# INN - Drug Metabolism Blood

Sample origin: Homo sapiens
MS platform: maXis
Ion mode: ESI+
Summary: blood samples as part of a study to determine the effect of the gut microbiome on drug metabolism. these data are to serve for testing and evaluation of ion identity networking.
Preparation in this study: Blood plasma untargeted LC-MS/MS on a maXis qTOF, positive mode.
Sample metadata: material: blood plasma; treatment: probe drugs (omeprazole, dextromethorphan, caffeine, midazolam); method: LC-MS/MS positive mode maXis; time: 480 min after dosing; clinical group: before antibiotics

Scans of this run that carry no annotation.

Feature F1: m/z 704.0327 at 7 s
80.947: 6
476.981: 5
489.527: 4
507.088: 5
509.806: 3
532.842: 5
581.243: 4
583.249: 5
583.699: 5
602.022: 4
635.688: 6
644.012: 100
645.014: 26
645.690: 5

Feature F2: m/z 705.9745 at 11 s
602.020: 6
644.012: 100
645.020: 17
705.975: 7

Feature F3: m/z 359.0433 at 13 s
146.019: 2
199.989: 4
204.028: 4
220.935: 3
226.007: 3
255.036: 5
257.049: 3
269.050: 21
270.052: 2
287.056: 3
301.043: 5
315.050: 6
341.025: 3
359.044: 100

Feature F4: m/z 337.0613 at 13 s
80.947: 10
90.975: 6
132.005: 3
158.962: 5
160.034: 4
175.043: 2
198.940: 3
203.060: 4
204.024: 8
217.061: 3
247.063: 5
278.894: 3
279.059: 11
337.062: 100

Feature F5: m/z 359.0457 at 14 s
96.921: 5
98.920: 3
104.994: 3
158.963: 2
189.062: 4
199.991: 8
232.902: 3
234.899: 2
243.034: 5
269.050: 15
270.044: 3
301.040: 6
315.051: 5
359.046: 100

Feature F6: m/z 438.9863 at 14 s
80.946: 6
191.043: 5
232.895: 3
381.023: 21
390.984: 3
396.999: 7
403.010: 100
404.013: 11

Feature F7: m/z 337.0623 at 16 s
132.002: 4
175.042: 2
178.007: 2
203.075: 4
204.025: 15
205.028: 2
233.050: 4
235.063: 1
247.068: 3
248.067: 2
279.057: 9
280.062: 1
293.069: 1
337.062: 100

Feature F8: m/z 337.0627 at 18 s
132.001: 2
138.051: 2
175.045: 3
178.010: 3
203.077: 4
204.024: 8
205.027: 1
221.049: 1
221.089: 2
233.049: 3
247.063: 2
261.044: 1
279.057: 10
337.062: 100

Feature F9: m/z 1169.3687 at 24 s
293.099: 100
294.102: 11
585.189: 16
586.191: 4

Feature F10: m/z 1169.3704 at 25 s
293.099: 100
294.102: 10
585.188: 17
586.189: 4

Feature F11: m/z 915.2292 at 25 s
287.059: 6
293.095: 6
315.082: 7
331.050: 76
332.050: 7
333.049: 3
337.064: 10
349.054: 6
623.136: 100
624.140: 22
625.142: 8
629.146: 4

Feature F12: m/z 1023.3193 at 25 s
160.060: 6
293.098: 100
294.101: 13
585.187: 11

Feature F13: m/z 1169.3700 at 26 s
160.061: 4
293.099: 100
294.103: 11
585.189: 23
586.190: 6
877.279: 4

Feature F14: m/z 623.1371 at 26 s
225.055: 6
243.065: 6
269.044: 6
287.056: 25
305.065: 9
331.048: 100
331.952: 10
332.051: 10
349.055: 21
393.970: 7
477.988: 8
540.004: 34
558.015: 8
623.134: 41

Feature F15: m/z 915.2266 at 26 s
269.044: 4
287.054: 14
293.099: 4
315.081: 5
331.048: 67
332.052: 9
333.055: 5
337.063: 13
349.055: 10
623.135: 100
624.141: 19
625.143: 7

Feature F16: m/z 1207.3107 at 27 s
293.098: 25
315.080: 22
331.048: 37
332.053: 4
337.061: 6
607.164: 5
623.135: 100
624.136: 29
625.137: 8
629.153: 26
630.143: 5
661.073: 4
915.225: 13
916.226: 8

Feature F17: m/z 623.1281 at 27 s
207.048: 5
225.055: 8
229.918: 6
287.057: 12
331.046: 100
332.048: 13
349.056: 8
391.972: 5
393.966: 7
455.982: 8
475.994: 5
477.988: 10
540.006: 37
558.019: 7

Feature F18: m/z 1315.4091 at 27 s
293.099: 100
294.103: 11
315.082: 7
585.189: 24
586.190: 8
877.282: 9
1169.378: 3

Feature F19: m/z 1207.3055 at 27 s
293.098: 22
315.082: 26
331.048: 27
337.061: 11
623.136: 100
624.137: 27
625.140: 5
629.150: 16
630.169: 4
661.092: 4
915.229: 17
916.229: 8

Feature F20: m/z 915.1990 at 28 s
269.046: 4
287.056: 4
293.098: 5
315.079: 7
331.048: 63
332.047: 4
333.053: 4
337.064: 9
349.053: 5
623.136: 100
624.136: 21
625.137: 5
629.154: 3

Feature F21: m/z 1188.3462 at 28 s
293.098: 43
294.104: 3
315.080: 100
316.082: 9
331.045: 4
607.169: 17
608.169: 5
623.133: 8
915.220: 4

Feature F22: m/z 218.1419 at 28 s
85.028: 18
97.990: 7
126.053: 3
154.124: 3
159.063: 31
170.149: 4
172.095: 4
218.140: 100

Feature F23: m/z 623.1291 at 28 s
225.058: 4
247.930: 4
274.930: 4
287.054: 14
305.068: 4
331.046: 100
332.045: 10
349.054: 15
455.993: 4
475.996: 7
477.987: 5
540.005: 14
558.017: 5
623.136: 46

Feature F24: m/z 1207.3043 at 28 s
293.096: 20
315.082: 19
331.048: 24
337.061: 7
338.059: 5
623.078: 7
623.136: 100
624.137: 30
625.145: 6
629.152: 22
651.127: 4
661.079: 5
915.224: 25
916.227: 9

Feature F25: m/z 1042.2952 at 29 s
160.060: 7
287.050: 7
293.097: 92
294.093: 9
315.081: 100
316.079: 5
331.046: 20
337.060: 13
585.190: 8
607.174: 6
623.135: 66
624.133: 18
915.227: 11
916.233: 8

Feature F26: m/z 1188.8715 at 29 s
293.100: 36
294.108: 4
315.080: 100
316.084: 16
331.044: 3
607.165: 26
608.170: 6
623.139: 15
624.141: 6
915.225: 5

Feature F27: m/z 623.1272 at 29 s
207.043: 4
225.052: 4
227.927: 5
287.054: 15
305.068: 11
331.047: 100
332.050: 16
349.057: 15
393.969: 5
415.970: 4
475.992: 6
477.987: 9
540.005: 25
558.017: 9

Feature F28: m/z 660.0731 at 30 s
293.107: 4
315.082: 100
316.082: 7
367.146: 5
388.003: 3
456.023: 3
470.035: 5
528.074: 5
546.039: 3
586.012: 4
650.751: 3

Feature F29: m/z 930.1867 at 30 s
160.060: 11
161.063: 7
203.017: 4
293.101: 100
294.101: 14
315.077: 27
331.041: 6
346.014: 11
347.016: 10
368.990: 7
638.060: 6
639.101: 14
642.125: 7
663.099: 5

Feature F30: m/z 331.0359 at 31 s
105.986: 25
139.997: 28
181.067: 26
197.022: 22
199.038: 26
217.087: 27
218.035: 24
225.056: 100
243.067: 35
251.036: 25
269.041: 35
287.055: 78
299.025: 27
305.068: 100

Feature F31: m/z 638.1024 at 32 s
160.067: 12
230.139: 5
293.062: 3
293.098: 100
294.105: 12
294.150: 4
315.090: 6
347.026: 5

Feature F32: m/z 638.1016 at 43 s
160.065: 12
248.971: 8
288.255: 5
293.063: 6
293.101: 100
294.009: 4
294.105: 22
295.104: 17
301.975: 4
315.078: 4
331.046: 4
347.013: 5
349.015: 4
455.998: 7

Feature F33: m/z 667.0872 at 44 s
213.962: 8
287.056: 8
293.101: 15
310.116: 7
315.087: 23
328.144: 9
475.988: 7
479.997: 6
558.008: 18
622.033: 100
623.037: 21
625.019: 12
647.059: 9
647.095: 6

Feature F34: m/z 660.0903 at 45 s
182.038: 11
247.097: 15
251.034: 10
257.070: 11
315.079: 100
316.079: 9
337.064: 9
370.009: 8
379.034: 11
470.047: 8
493.067: 11
523.963: 11
530.055: 8
547.073: 7

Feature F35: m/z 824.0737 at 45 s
201.035: 9
203.055: 36
315.029: 9
315.083: 34
332.041: 8
644.019: 100
645.013: 6
647.088: 7
660.956: 8
661.086: 7
693.651: 7
720.969: 8
727.034: 10
749.033: 7

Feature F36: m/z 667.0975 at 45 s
160.062: 5
207.988: 8
310.133: 6
315.076: 16
355.000: 8
375.022: 11
447.682: 6
455.983: 7
622.028: 100
623.050: 8
647.037: 5
647.086: 5
665.073: 12
667.100: 15

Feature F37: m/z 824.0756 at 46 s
161.066: 8
201.055: 8
203.053: 79
205.061: 8
315.071: 38
375.001: 9
436.870: 9
618.052: 8
644.013: 100
645.019: 43
662.092: 6
683.056: 8
743.365: 9
757.990: 9

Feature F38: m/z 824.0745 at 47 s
125.867: 8
200.071: 7
203.054: 48
315.078: 42
428.127: 6
507.587: 8
604.023: 6
627.957: 6
628.914: 6
644.011: 100
644.995: 10
672.072: 8
690.055: 6
745.014: 7

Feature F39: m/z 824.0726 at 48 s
203.054: 72
315.083: 14
364.001: 8
454.051: 7
529.101: 6
622.474: 7
644.010: 100
645.005: 14
647.102: 9
676.059: 8
679.078: 6
755.026: 6
767.008: 8
784.910: 7

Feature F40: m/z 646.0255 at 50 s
203.049: 7
265.050: 11
293.101: 14
315.084: 20
353.031: 32
371.041: 21
372.048: 7
387.000: 7
418.001: 9
427.954: 10
448.000: 7
486.996: 8
553.072: 7
644.003: 100

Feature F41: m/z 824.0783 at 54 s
203.028: 5
203.056: 29
204.058: 11
522.038: 3
644.013: 100
645.005: 8
646.022: 5

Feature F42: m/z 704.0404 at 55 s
80.946: 5
84.079: 8
203.053: 7
243.003: 6
272.126: 11
315.067: 7
331.042: 7
355.923: 8
520.925: 6
526.038: 9
643.862: 9
644.007: 100
644.994: 12
645.093: 9

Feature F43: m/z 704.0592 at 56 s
84.081: 15
203.057: 14
349.063: 10
408.971: 6
480.881: 8
526.913: 6
617.091: 5
644.014: 100
645.005: 9
646.019: 5
647.412: 4
685.966: 7
688.995: 5
694.897: 6

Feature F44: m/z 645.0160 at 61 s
274.010: 62
346.005: 62
420.868: 51
438.887: 59
465.955: 100
478.978: 53
490.878: 81
497.183: 53
498.922: 62
502.988: 72
511.469: 75
519.278: 75
640.707: 55
645.014: 81

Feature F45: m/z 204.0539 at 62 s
106.915: 86
146.062: 100
188.065: 80
199.044: 36

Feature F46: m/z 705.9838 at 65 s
372.949: 7
383.127: 10
414.971: 7
418.995: 11
445.019: 10
447.430: 8
465.036: 7
483.504: 7
522.450: 10
526.726: 7
644.012: 100
645.001: 12
657.996: 8
705.989: 15

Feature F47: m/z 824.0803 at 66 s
203.053: 42
204.061: 4
221.073: 3
352.965: 3
409.069: 4
644.011: 100
645.013: 11
646.002: 3
663.036: 3

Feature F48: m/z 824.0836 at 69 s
135.001: 5
137.128: 4
188.069: 3
203.053: 47
368.656: 4
369.082: 4
540.985: 4
574.684: 3
643.935: 6
644.010: 100
645.009: 14
645.059: 7

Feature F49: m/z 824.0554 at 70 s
83.917: 3
203.055: 37
499.205: 4
582.833: 3
614.879: 3
622.048: 5
644.012: 100
645.009: 11

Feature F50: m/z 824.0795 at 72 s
203.055: 48
204.066: 4
358.889: 5
468.972: 3
493.750: 4
534.971: 4
586.493: 3
643.943: 8
644.010: 100
644.972: 5
645.014: 12
646.047: 4
693.349: 8
762.821: 4

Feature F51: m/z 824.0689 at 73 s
80.941: 4
203.053: 46
204.058: 7
205.102: 4
271.982: 4
390.886: 4
448.837: 4
515.953: 4
622.026: 15
643.638: 3
644.008: 100
644.080: 4
645.022: 4
649.038: 4

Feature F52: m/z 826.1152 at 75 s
146.061: 5
188.072: 27
189.075: 5
203.054: 51
205.098: 22
371.962: 5
393.965: 6
544.999: 6
622.033: 77
644.015: 100
645.015: 34
664.529: 5
690.927: 5
709.026: 5

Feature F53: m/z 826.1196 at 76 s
135.002: 4
188.074: 12
203.054: 55
205.099: 52
227.083: 4
249.068: 4
424.987: 4
545.899: 4
593.570: 4
622.031: 76
623.031: 15
644.012: 100
645.011: 26
700.829: 4

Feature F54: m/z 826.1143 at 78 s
146.062: 5
188.073: 12
203.054: 26
205.099: 38
206.107: 5
527.084: 4
540.016: 4
549.456: 5
586.992: 4
622.027: 100
623.039: 19
644.014: 80
645.014: 22
710.559: 4

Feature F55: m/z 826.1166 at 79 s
188.074: 17
203.055: 31
205.100: 38
206.106: 4
451.924: 3
539.989: 3
622.029: 100
622.147: 4
623.023: 14
644.010: 64
645.014: 10
675.097: 5

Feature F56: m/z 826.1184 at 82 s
188.073: 13
203.056: 24
205.099: 26
206.100: 4
249.058: 3
622.030: 100
623.036: 6
643.944: 3
644.010: 59
645.012: 4

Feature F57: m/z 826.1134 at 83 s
188.070: 27
203.054: 32
204.066: 3
205.097: 21
206.102: 4
249.066: 5
250.075: 3
409.213: 4
622.031: 100
623.036: 12
624.046: 3
644.010: 53
645.010: 11
759.984: 3

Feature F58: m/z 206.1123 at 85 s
118.066: 4
144.080: 6
146.060: 30
147.063: 5
159.092: 7
170.060: 6
188.071: 100
189.076: 12

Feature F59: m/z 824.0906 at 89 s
132.989: 7
203.055: 45
205.095: 5
478.787: 4
547.485: 4
551.895: 5
582.956: 4
621.949: 5
622.027: 26
643.958: 13
644.009: 100
645.005: 6
646.020: 6
782.933: 5

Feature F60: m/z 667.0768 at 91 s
227.930: 10
353.343: 10
379.015: 9
390.862: 6
391.993: 6
457.043: 6
496.976: 7
538.942: 6
539.087: 6
586.944: 6
621.730: 11
622.031: 100
622.989: 9
623.033: 21

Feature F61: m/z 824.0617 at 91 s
202.804: 4
203.053: 31
204.056: 4
622.020: 6
641.914: 4
643.935: 4
644.013: 100
645.012: 16
645.057: 7
665.476: 5
672.046: 5
684.839: 3
718.738: 4
821.068: 3

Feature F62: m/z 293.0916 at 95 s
88.041: 5
132.067: 21
160.060: 100
161.067: 22
167.042: 13
247.089: 7
275.997: 9

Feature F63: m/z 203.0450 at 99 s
163.004: 43
163.131: 23
188.070: 100

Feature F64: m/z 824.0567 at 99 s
201.067: 4
203.054: 87
204.056: 5
205.045: 5
223.051: 5
416.852: 5
566.850: 5
583.051: 4
622.032: 7
643.858: 4
644.015: 100
645.005: 17
645.763: 5
803.240: 6

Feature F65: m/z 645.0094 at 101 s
203.057: 33
266.893: 16
266.993: 12
306.805: 24
348.979: 29
418.903: 13
423.134: 13
425.840: 15
435.023: 18
544.791: 18
566.843: 17
624.054: 21
628.305: 15
645.015: 100

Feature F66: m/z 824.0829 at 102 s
203.051: 31
356.035: 5
491.978: 3
510.971: 3
583.857: 4
605.453: 6
617.647: 4
643.774: 3
644.012: 100
645.015: 13
647.042: 6
656.441: 5
678.971: 4

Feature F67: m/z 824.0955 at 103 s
135.005: 5
203.053: 61
235.164: 5
380.831: 4
529.606: 5
584.822: 6
639.555: 6
639.648: 4
644.007: 100
645.016: 22
669.479: 5
698.597: 5
759.965: 4
797.160: 5

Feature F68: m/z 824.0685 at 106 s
203.052: 100
204.063: 9
416.902: 9
462.997: 8
517.438: 9
518.983: 10
523.347: 9
580.732: 9
585.483: 10
644.019: 57
644.081: 13
645.014: 30
647.011: 10
782.874: 10

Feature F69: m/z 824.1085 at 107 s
203.053: 87
248.224: 13
454.865: 13
464.286: 16
561.939: 11
633.040: 9
644.012: 100
644.955: 12
645.017: 34
652.873: 10
675.426: 9
686.933: 10
696.647: 12
702.833: 9

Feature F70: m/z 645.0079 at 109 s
175.030: 65
301.027: 89
433.021: 57
442.017: 100
487.032: 97
496.034: 49
541.791: 97
596.965: 49

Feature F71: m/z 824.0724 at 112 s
203.051: 31
204.055: 18
378.987: 9
615.295: 8
622.010: 6
622.061: 7
643.950: 11
644.013: 100
644.779: 6
645.011: 19
645.097: 6
692.932: 9
748.881: 7
820.924: 9

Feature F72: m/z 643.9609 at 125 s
226.116: 57
249.977: 43
273.997: 50
310.943: 57
311.006: 93
317.003: 39
324.134: 39
401.147: 80
428.913: 100
483.050: 68
507.991: 70
550.870: 64
629.151: 73

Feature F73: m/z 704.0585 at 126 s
226.960: 7
288.944: 10
370.154: 5
383.191: 8
394.992: 7
452.993: 6
525.140: 8
532.763: 10
546.699: 5
584.807: 7
622.681: 14
644.017: 100
645.015: 37
646.034: 11

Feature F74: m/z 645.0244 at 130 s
83.022: 59
191.040: 36
275.148: 68
292.171: 61
344.846: 86
353.024: 45
386.862: 45
390.996: 41
401.004: 48
402.866: 82
518.191: 48
547.111: 73
606.022: 66
645.023: 100

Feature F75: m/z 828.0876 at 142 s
129.102: 27
203.050: 10
213.089: 12
226.118: 11
230.117: 10
292.118: 14
644.011: 22
775.352: 10
806.105: 11
808.473: 10
810.583: 15
825.237: 10
825.577: 12
828.083: 100

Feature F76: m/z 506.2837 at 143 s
129.101: 26
130.064: 15
159.090: 12
173.131: 22
175.122: 15
220.105: 9
226.125: 9
288.208: 19
459.239: 22
488.263: 14
501.534: 10
502.541: 9
502.666: 12
506.281: 100

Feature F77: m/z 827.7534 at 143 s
129.101: 25
183.149: 21
203.050: 45
226.120: 63
644.010: 49
763.415: 24
770.401: 36
792.684: 26
813.721: 23
818.028: 20
818.791: 22
819.443: 23
825.403: 29
827.746: 100

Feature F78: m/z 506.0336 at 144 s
110.068: 38
159.093: 100
175.071: 39
176.124: 31
224.104: 20
246.106: 24
288.199: 35
318.994: 30
329.949: 24
342.805: 19
448.277: 24
487.290: 21
488.316: 21
506.033: 79

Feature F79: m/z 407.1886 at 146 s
84.042: 11
130.072: 11
242.994: 8
271.190: 10
280.155: 6
288.200: 19
321.008: 13
327.022: 8
327.088: 8
349.180: 9
390.238: 13
401.279: 13
402.288: 11
407.193: 100

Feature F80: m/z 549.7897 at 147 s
86.095: 3
110.070: 15
138.064: 5
159.090: 6
165.072: 3
175.121: 7
296.151: 12
298.152: 3
324.141: 6
435.182: 4
477.729: 3
481.756: 4
548.268: 5
549.787: 100

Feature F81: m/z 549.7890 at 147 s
110.071: 13
159.091: 3
169.076: 4
175.121: 5
296.150: 6
297.159: 3
306.118: 3
316.131: 2
324.148: 3
325.147: 5
435.183: 2
537.786: 2
540.785: 2
549.789: 100

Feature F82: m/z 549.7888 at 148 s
110.072: 15
159.088: 4
169.078: 3
195.079: 3
252.094: 2
288.140: 2
296.150: 9
306.118: 5
324.140: 8
329.125: 3
481.255: 4
538.556: 3
540.804: 3
549.790: 100

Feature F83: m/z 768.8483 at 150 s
359.119: 5
445.255: 8
574.291: 8
614.240: 5
632.224: 8
632.802: 8
641.865: 5
645.334: 22
738.009: 5
758.417: 14
759.404: 5
759.844: 6
767.214: 6
768.853: 100

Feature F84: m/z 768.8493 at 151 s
175.119: 6
405.713: 8
445.253: 11
446.153: 6
460.190: 8
574.303: 10
645.333: 12
676.436: 6
690.773: 6
715.879: 7
740.854: 6
758.412: 14
766.808: 7
768.847: 100

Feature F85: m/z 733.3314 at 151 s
136.073: 10
182.083: 16
185.054: 20
203.059: 11
242.080: 14
279.174: 10
359.117: 10
445.254: 8
478.948: 9
574.293: 10
645.334: 32
708.248: 16
724.831: 11
733.334: 100

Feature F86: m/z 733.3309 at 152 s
136.077: 10
182.081: 8
185.058: 11
242.073: 10
388.240: 8
389.129: 9
445.252: 15
574.294: 14
645.336: 29
646.330: 13
708.249: 9
724.332: 9
724.825: 12
733.332: 100

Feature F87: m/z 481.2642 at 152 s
132.106: 16
203.087: 6
228.997: 8
233.068: 8
250.982: 7
274.895: 7
283.086: 8
300.955: 10
303.922: 7
323.187: 7
350.916: 8
376.865: 7
448.533: 7
481.260: 100

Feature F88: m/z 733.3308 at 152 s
175.104: 9
182.083: 25
274.097: 12
388.234: 11
446.245: 11
469.239: 8
557.820: 8
574.294: 12
641.746: 8
645.332: 25
648.632: 13
709.264: 8
724.334: 14
733.332: 100

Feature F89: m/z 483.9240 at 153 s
86.097: 46
132.102: 15
165.050: 15
318.010: 15
328.979: 14
394.233: 15
395.226: 13
412.278: 14
415.882: 17
416.224: 20
452.918: 15
472.231: 16
481.256: 100
482.259: 31

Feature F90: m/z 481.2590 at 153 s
86.097: 14
87.100: 10
132.099: 24
150.094: 10
152.068: 10
257.892: 10
301.134: 10
318.043: 10
335.175: 14
386.136: 10
432.246: 10
451.216: 10
478.820: 10
481.262: 100

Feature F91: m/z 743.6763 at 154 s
240.130: 19
554.897: 13
580.311: 15
643.999: 24
644.987: 17
654.637: 22
680.354: 19
680.841: 18
681.325: 19
727.892: 14
737.677: 19
738.425: 14
740.836: 14
743.678: 100
